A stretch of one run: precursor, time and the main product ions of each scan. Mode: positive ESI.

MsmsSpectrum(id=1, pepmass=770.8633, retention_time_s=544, mz=[108.0827,135.0455,157.1121,158.9670,170.0536,179.1176,226.9545,227.9584,312.2993,347.1994,362.9314,430.9011,464.2829,524.3417,663.4494,700.4778,765.6298,769.3147], relInt=[154,147,166,552,172,144,1000,147,169,176,329,144,151,147,188,144,157,223])

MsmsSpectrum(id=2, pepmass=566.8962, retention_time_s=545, mz=[90.9770,129.9915,158.9640,226.9512,227.7872,312.3381,323.1655,495.6023,496.3203,519.3997,528.3325,533.8226,563.3701,564.2489,564.3801,564.3903,565.3262,565.3780], relInt=[177,206,1000,444,169,206,177,230,177,202,185,194,234,169,524,327,198,319])

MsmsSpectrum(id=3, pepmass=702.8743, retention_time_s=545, mz=[117.0601,158.9665,184.1225,208.0487,212.1422,220.1888,226.9525,227.9589,320.8661,362.9248,362.9391,364.2136,525.8331,526.3582,610.9256,672.7608,699.4608,700.9191], relInt=[207,455,227,248,203,231,1000,178,207,194,231,198,190,211,203,231,182,198])

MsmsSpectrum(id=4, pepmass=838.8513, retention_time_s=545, mz=[73.0282,103.1055,158.9627,175.1234,226.9506,235.0961,277.2158,294.9424,337.9352,345.8990,362.9225,493.3363,498.9131,511.3212,513.2041,532.3522,575.8863,747.9200], relInt=[230,188,270,215,1000,188,188,355,227,184,328,215,180,180,199,180,211,191])

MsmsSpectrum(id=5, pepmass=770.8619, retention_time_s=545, mz=[101.8623,102.1236,102.9075,108.0808,109.0857,158.9646,226.9517,293.1352,304.9674,362.9199,505.3083,511.3347,535.7281,632.7472,672.8382,698.9406,766.8933,768.8622], relInt=[171,161,138,174,177,397,1000,138,144,367,154,161,197,164,197,167,144,180])

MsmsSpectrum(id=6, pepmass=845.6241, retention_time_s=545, mz=[125.1141,129.9779,133.0867,186.1291,198.9722,207.1082,226.9590,235.0926,261.3224,272.8227,308.9076,404.2385,405.8888,495.3143,504.3112,521.3792,758.0115,843.3588], relInt=[537,547,526,600,610,537,1000,589,558,621,568,579,853,568,537,547,600,610])

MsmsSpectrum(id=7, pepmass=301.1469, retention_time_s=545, mz=[117.0580,122.0982,145.0948,159.0966,170.9763,184.1122,185.1189,189.0704,198.1236,198.1476,212.2333,212.2573,213.1434,240.1209,253.1730,254.1806,281.1732,299.2045], relInt=[527,527,548,462,505,462,656,548,452,548,860,538,570,505,1000,527,538,785])

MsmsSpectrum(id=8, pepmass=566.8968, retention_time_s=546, mz=[90.9335,108.0829,145.8652,158.9633,159.0036,185.0227,211.1719,226.9534,311.3010,333.1989,363.2643,435.3214,503.2920,527.4265,563.3743,564.3821,564.8535,565.3776], relInt=[287,298,545,1000,242,309,253,730,247,275,287,259,259,247,781,315,354,259])

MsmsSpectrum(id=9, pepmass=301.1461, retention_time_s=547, mz=[91.0611,112.9157,128.1216,183.1023,185.1229,196.1298,201.9702,210.1003,212.1013,212.1319,212.2399,240.1796,240.2659,254.1891,263.8506,265.1291,284.1310,299.3177], relInt=[500,655,631,583,821,619,476,476,500,476,1000,619,595,548,488,476,488,643])

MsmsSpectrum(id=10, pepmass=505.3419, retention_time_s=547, mz=[107.9712,117.8604,133.1073,155.0656,167.0021,184.8805,185.8900,202.0070,215.0711,256.1742,281.1394,297.2588,306.1255,380.6590,438.2163,457.2802,468.2663,503.3129], relInt=[500,667,474,551,538,590,538,513,641,513,654,513,513,500,513,513,564,1000])

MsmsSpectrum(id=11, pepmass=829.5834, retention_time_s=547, mz=[158.9635,169.1203,177.1056,216.9218,226.9493,236.1524,289.9030,334.1657,364.7183,368.1204,569.8687,680.5096,695.9276,716.4266,755.4894,773.4829,801.0499,829.5713], relInt=[497,349,362,503,839,396,376,483,369,383,376,463,423,879,1000,416,362,597])

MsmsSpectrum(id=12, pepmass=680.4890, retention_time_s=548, mz=[149.0917,228.1563,284.8120,327.0800,338.8352,380.2472,384.1302,385.1413,406.9713,417.3229,439.1964,441.2209,495.2689,496.2627,524.8149,551.3289,552.3211,677.4520], relInt=[315,356,309,409,295,309,409,336,403,322,476,315,886,537,356,1000,336,691])

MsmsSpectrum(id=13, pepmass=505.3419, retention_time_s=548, mz=[121.1256,122.0781,133.0957,144.9819,184.8882,185.8909,199.1346,200.1357,202.0578,255.9001,302.0370,327.2492,355.0978,407.3288,466.3299,488.2736,503.3135,505.3364], relInt=[294,235,288,274,438,301,242,255,261,248,281,379,281,235,242,281,268,1000])

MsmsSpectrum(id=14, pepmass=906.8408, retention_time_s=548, mz=[147.1129,158.9623,186.1260,211.1226,226.9510,227.9520,244.1499,252.8781,254.9522,299.0593,333.9547,361.0029,362.9284,363.9357,374.2555,377.3227,782.6023,867.7366], relInt=[253,551,304,348,1000,272,260,374,279,253,247,253,424,285,253,253,260,348])

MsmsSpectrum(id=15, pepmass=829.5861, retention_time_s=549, mz=[158.9657,226.9553,249.1227,291.1683,594.4150,598.3763,687.4288,693.4199,716.4462,717.4348,726.1440,726.4852,727.4819,738.6506,755.4894,756.5103,773.5286,783.5532], relInt=[367,261,214,235,222,222,235,226,244,423,222,244,325,239,1000,491,312,231])

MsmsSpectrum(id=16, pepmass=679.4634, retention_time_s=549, mz=[135.0059,140.0707,173.1165,226.9493,257.9609,311.2936,384.8131,412.3005,439.2072,440.1929,496.2561,551.3198,552.3370,563.3592,623.5030,671.4642,676.4789,679.4667], relInt=[224,250,255,224,235,260,275,235,408,219,224,653,235,260,224,306,311,1000])

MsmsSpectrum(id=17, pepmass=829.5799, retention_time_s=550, mz=[90.9638,200.9524,257.1532,298.9217,352.8885,390.7548,401.4534,657.9386,688.4221,715.4399,716.4448,717.4387,745.9821,754.4810,755.4952,756.5065,774.5086,811.5732], relInt=[145,151,157,160,148,160,160,187,193,178,223,172,178,202,973,1000,229,166])

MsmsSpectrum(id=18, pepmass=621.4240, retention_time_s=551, mz=[136.1136,156.9896,158.9583,207.1163,226.9482,315.8471,335.9435,364.2015,379.0102,414.3966,487.3241,488.4847,517.0653,578.3571,579.4872,619.4410,619.4991,621.4183], relInt=[217,197,192,298,268,182,182,192,217,242,197,222,207,227,197,212,177,1000])

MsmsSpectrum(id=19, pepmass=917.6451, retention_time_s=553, mz=[125.1027,129.9890,290.0691,321.9360,333.0957,351.1223,360.9424,433.9767,451.9881,453.9400,564.9619,565.9681,573.7189,677.9901,789.9848,790.9944,914.6144,915.6805], relInt=[177,177,210,202,357,184,213,177,195,188,210,261,243,448,1000,228,195,261])

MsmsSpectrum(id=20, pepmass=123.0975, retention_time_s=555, mz=[56.9248,71.9775,106.0651,107.0735,108.0809,120.0832], relInt=[328,459,328,1000,156,402])

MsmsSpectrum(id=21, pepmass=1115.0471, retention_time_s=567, mz=[120.8847,126.0772,150.9931,157.9910,176.0089,183.1429,193.1114,193.1307,194.0352,195.0363,195.1634,196.0314,351.0809,545.9647,776.6386,845.6985,897.5176,923.8536], relInt=[86,109,83,81,131,83,91,86,864,235,81,1000,119,116,91,139,93,136])

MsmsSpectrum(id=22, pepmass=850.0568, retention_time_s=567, mz=[97.9985,159.0686,317.9442,432.9692,461.8232,502.8625,530.3044,569.6305,593.6869,617.1426,640.1663,675.9962,677.9827,685.6428,734.9494,759.8304,807.9922,809.0031], relInt=[521,489,426,426,404,511,511,415,362,564,724,521,404,394,436,436,1000,713])

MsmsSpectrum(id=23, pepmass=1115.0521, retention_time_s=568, mz=[53.9596,132.0392,176.0238,191.0950,193.0174,194.0351,195.0350,196.0338,197.0360,202.0095,204.0300,290.6929,552.7195,602.7316,813.1266,883.9395,904.3582,921.9996], relInt=[161,123,186,151,137,1000,112,509,137,179,274,172,133,112,144,242,126,130])

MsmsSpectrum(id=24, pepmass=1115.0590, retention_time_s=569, mz=[159.9787,192.0214,194.0355,195.0441,195.8869,196.0318,197.0338,204.0246,204.9908,268.2491,618.6819,709.8045,757.6932,782.1068,834.7383,872.2979,922.0226,1038.4258], relInt=[79,79,1000,79,89,281,101,64,93,68,62,131,77,89,81,93,70,62])

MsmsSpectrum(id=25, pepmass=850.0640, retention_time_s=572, mz=[98.0144,320.9006,320.9327,411.9493,535.8655,563.9644,621.7852,678.9636,681.3096,710.3776,713.1281,723.2942,763.5723,764.3149,807.9947,808.0699,809.2332,830.0073], relInt=[323,369,346,500,331,408,308,338,369,377,369,385,369,454,1000,300,346,292])

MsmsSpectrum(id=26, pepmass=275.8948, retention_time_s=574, mz=[105.0708,134.9528,162.9249,165.9051,168.9288,176.9186,177.9101,178.9070,179.9227,183.9131,201.9362,202.9103,216.9372,221.8632,237.2459,237.8778,240.1363,248.8684], relInt=[457,533,707,446,739,543,478,478,424,1000,630,478,467,435,641,543,478,511])

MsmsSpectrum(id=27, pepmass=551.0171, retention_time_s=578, mz=[102.8589,115.9578,119.9512,129.9459,131.9729,133.9650,175.9853,301.3490,323.8414,333.0461,336.8634,345.7503,376.7662,379.8204,400.7678,404.4938,431.9474,466.7942], relInt=[412,1000,618,412,382,351,382,366,389,389,344,344,435,336,344,489,351,389])

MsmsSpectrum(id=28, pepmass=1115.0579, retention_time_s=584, mz=[48.9890,123.8437,140.0071,158.9733,160.1751,160.8206,176.0222,193.0811,194.0335,195.0365,196.0375,204.0202,360.8478,494.1136,643.9037,661.1484,780.7269,1084.5657], relInt=[313,232,256,194,265,204,284,213,1000,237,313,213,185,237,194,284,190,256])

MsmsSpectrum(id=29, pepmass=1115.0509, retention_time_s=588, mz=[152.9832,176.0276,194.0373,194.9108,195.0942,195.8093,195.9291,196.0334,200.0541,204.0345,301.0521,482.0793,574.7348,703.9418,841.7455,870.8763,922.0229,934.8246], relInt=[180,260,1000,232,148,204,172,516,196,120,188,136,152,124,140,120,124,124])

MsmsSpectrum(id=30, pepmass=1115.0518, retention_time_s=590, mz=[165.0071,176.0287,176.9902,192.0153,193.1145,194.0376,194.1226,195.0388,196.0354,414.2755,577.3625,591.9819,669.5994,674.7646,762.6161,874.8165,913.4138,944.9723], relInt=[230,203,180,134,195,1000,226,142,322,172,146,184,119,126,130,119,115,138])

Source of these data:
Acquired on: maXis
Preparation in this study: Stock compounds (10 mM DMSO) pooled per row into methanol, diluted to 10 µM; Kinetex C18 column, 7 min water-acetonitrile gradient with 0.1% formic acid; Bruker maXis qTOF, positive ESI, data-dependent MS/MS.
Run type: standard
Dose: 10 µM
Extract: methanol
Title: NIH Pharmacologically Active Library
Accession: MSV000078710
